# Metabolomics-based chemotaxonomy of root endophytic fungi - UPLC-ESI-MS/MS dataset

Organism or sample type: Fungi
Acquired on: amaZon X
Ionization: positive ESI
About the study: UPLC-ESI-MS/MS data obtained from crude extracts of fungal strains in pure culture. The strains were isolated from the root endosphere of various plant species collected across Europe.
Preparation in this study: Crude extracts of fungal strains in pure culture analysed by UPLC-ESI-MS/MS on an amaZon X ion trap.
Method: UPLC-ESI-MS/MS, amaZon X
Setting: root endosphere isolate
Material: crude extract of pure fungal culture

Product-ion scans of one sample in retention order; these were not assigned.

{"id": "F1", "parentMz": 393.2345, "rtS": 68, "mz": [268.151, 269.206, 376.227, 267.088, 262.141, 335.223, 377.248, 375.285, 265.056, 148.977, 373.372, 374.323, 195.125, 347.264], "i": [100, 59, 38, 36, 30, 29, 28, 26, 24, 22, 22, 21, 19, 19]}

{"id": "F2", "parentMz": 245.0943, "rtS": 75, "mz": [217.062, 120.065, 186.168, 227.157, 215.069, 149.071, 181.069, 171.012, 201.035, 225.079, 226.051, 131.009, 134.991, 199.024], "i": [100, 96, 59, 30, 26, 21, 16, 15, 15, 14, 13, 12, 11, 11]}

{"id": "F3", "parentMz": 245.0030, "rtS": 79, "mz": [120.038, 217.067, 186.215, 201.038, 225.012, 215.061, 144.053, 185.039, 227.959, 196.147, 209.099, 187.215, 243.053, 131.084], "i": [100, 64, 46, 21, 19, 14, 13, 12, 11, 8, 8, 7, 7, 7]}

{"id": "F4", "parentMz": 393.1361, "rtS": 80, "mz": [268.139, 148.983, 267.194, 376.320, 269.127, 211.102, 278.945, 166.961, 262.062, 377.109, 375.268, 263.028, 291.170, 260.796], "i": [100, 58, 31, 26, 24, 21, 18, 18, 18, 18, 17, 16, 15, 14]}

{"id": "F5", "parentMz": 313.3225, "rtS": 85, "mz": [109.144, 295.027, 257.280, 297.143, 111.028, 248.773, 271.054, 253.953, 237.093, 139.056, 107.095, 279.145, 293.117, 296.292], "i": [100, 100, 96, 86, 63, 61, 48, 43, 43, 42, 38, 37, 34, 32]}

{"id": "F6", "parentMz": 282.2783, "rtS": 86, "mz": [247.199, 265.149, 163.141, 263.155, 180.071, 191.158, 121.148, 177.112, 245.192, 109.045, 248.035, 264.124, 211.082, 151.044], "i": [100, 82, 30, 26, 22, 19, 18, 15, 14, 14, 13, 13, 10, 10]}

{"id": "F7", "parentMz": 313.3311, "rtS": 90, "mz": [295.155, 253.019, 289.866, 276.929, 135.053, 225.012, 267.208, 208.997, 271.178, 266.868, 257.248, 293.897, 301.335, 206.046], "i": [100, 80, 63, 61, 57, 53, 48, 47, 44, 38, 35, 33, 32, 32]}

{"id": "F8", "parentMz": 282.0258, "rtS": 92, "mz": [247.199, 265.227, 180.001, 263.126, 163.107, 245.198, 135.168, 109.126, 191.225, 139.119, 248.094, 252.094, 125.144, 177.217], "i": [100, 55, 42, 39, 23, 14, 14, 9, 9, 8, 8, 8, 7, 7]}

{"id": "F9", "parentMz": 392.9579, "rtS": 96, "mz": [268.129, 269.097, 149.022, 267.149, 376.189, 251.068, 387.123, 335.207, 265.977, 355.830, 249.101, 224.104, 159.084, 374.129], "i": [100, 44, 42, 34, 33, 24, 21, 18, 17, 17, 16, 16, 15, 15]}

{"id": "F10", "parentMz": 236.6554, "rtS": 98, "mz": [159.086, 189.101, 175.066, 203.145, 206.996, 161.079, 217.053, 176.021, 179.138, 190.019, 147.081, 218.933, 193.151, 211.834], "i": [100, 93, 73, 56, 41, 35, 33, 32, 29, 25, 24, 22, 21, 21]}

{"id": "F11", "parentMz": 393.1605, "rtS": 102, "mz": [268.179, 149.006, 269.106, 267.131, 251.179, 377.215, 265.089, 166.975, 374.893, 376.326, 371.356, 195.141, 375.306, 376.024], "i": [100, 48, 36, 32, 28, 18, 18, 17, 17, 15, 14, 14, 13, 12]}

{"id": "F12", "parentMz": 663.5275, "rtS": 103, "mz": [551.300, 607.287, 495.228, 552.275, 608.292, 496.299, 607.477, 550.874, 628.444, 607.017, 293.241, 647.402, 626.923, 381.040], "i": [100, 90, 35, 34, 23, 19, 13, 10, 8, 7, 7, 7, 7, 6]}
